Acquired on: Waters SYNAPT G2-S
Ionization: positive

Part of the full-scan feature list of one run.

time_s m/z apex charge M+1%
395 118.086 2.2e3 - -
395 338.169 1.8e3 - -
395 557.293 1.7e3 - -
395 332.504 1.6e3 - -
395 243.144 1.6e3 - -
395 173.129 1.4e3 - -
396 486.243 8.3e3 - -
396 417.242 7.4e3 - -
396 564.240 6.1e3 - -
396 513.278 5.8e3 1 41
396 542.257 4.4e3 - -
396 484.248 4.4e3 - -
396 540.229 4.0e3 - -
396 389.239 3.9e3 - -
396 422.204 2.7e3 - -
396 377.195 2.6e3 - -
396 431.247 2.6e3 - -
396 376.688 2.5e3 - -
396 679.280 2.5e3 - -
396 512.240 2.0e3 - -
396 591.284 1.9e3 - -
396 410.206 1.8e3 - -
396 554.285 1.4e3 - -
396 525.266 1.4e3 - -
397 409.193 4.9e3 - -
397 462.220 4.5e3 - -
397 432.206 3.8e3 - -
397 695.337 3.5e3 - -
397 257.090 2.9e3 - -
397 518.255 2.6e3 - -
397 534.250 2.6e3 - -
397 549.254 2.6e3 - -
397 546.181 2.5e3 - -
397 480.207 2.3e3 - -
397 602.308 2.1e3 - -
397 299.167 2.1e3 - -
397 330.173 2.1e3 - -
397 366.698 1.8e3 - -
397 207.113 1.5e3 - -
397 404.143 1.4e3 - -
398 281.113 8.5e3 - -
398 521.234 8.5e3 - -
398 235.108 6.7e3 - -
398 298.097 6.2e3 - -
398 620.303 6.1e3 1 57
398 283.072 5.0e3 - -
398 359.197 3.8e3 - -
398 400.223 3.6e3 - -
398 354.164 3.5e3 - -
398 460.311 3.5e3 - -
398 528.278 3.3e3 - -
398 308.122 3.0e3 - -
398 573.290 2.9e3 - -
398 503.247 2.5e3 - -
398 468.227 2.3e3 - -
398 390.205 2.3e3 - -
398 343.093 2.2e3 - -
398 155.082 1.9e3 - -
398 326.207 1.9e3 - -
398 215.103 1.7e3 - -
399 340.148 9.3e3 - -
399 244.129 6.5e3 - -
399 399.225 5.9e3 - -
399 480.253 5.6e3 - -
399 455.175 5.2e3 - -
399 553.295 4.1e3 - -
399 187.072 3.8e3 - -
399 485.255 2.7e3 - -
399 543.835 2.6e3 2 90
399 380.878 2.0e3 - -
399 505.237 1.2e3 - -
400 132.102 5.8e3 - -
400 469.233 5.7e3 - -
400 360.213 5.5e3 - -
400 307.708 5.2e3 - -
400 430.302 4.3e3 - -
400 448.246 3.9e3 - -
400 446.239 3.6e3 - -
400 203.103 3.6e3 - -
400 617.315 3.5e3 - -
400 323.491 3.1e3 - -
400 492.244 2.8e3 - -
400 569.258 2.5e3 - -
400 476.243 2.3e3 - -
400 346.138 1.6e3 - -
400 571.274 1.6e3 - -
400 386.209 1.4e3 - -
401 316.187 9.1e3 - -
401 447.237 5.5e3 - -
401 365.180 3.9e3 - -
401 352.172 3.9e3 - -
401 612.300 3.8e3 - -
401 492.760 3.8e3 - -
401 502.254 3.3e3 - -
401 565.252 2.8e3 - -
401 361.207 2.7e3 - -
401 544.257 2.6e3 - -
401 545.263 2.5e3 - -
401 331.201 2.4e3 - -
401 413.193 2.4e3 - -
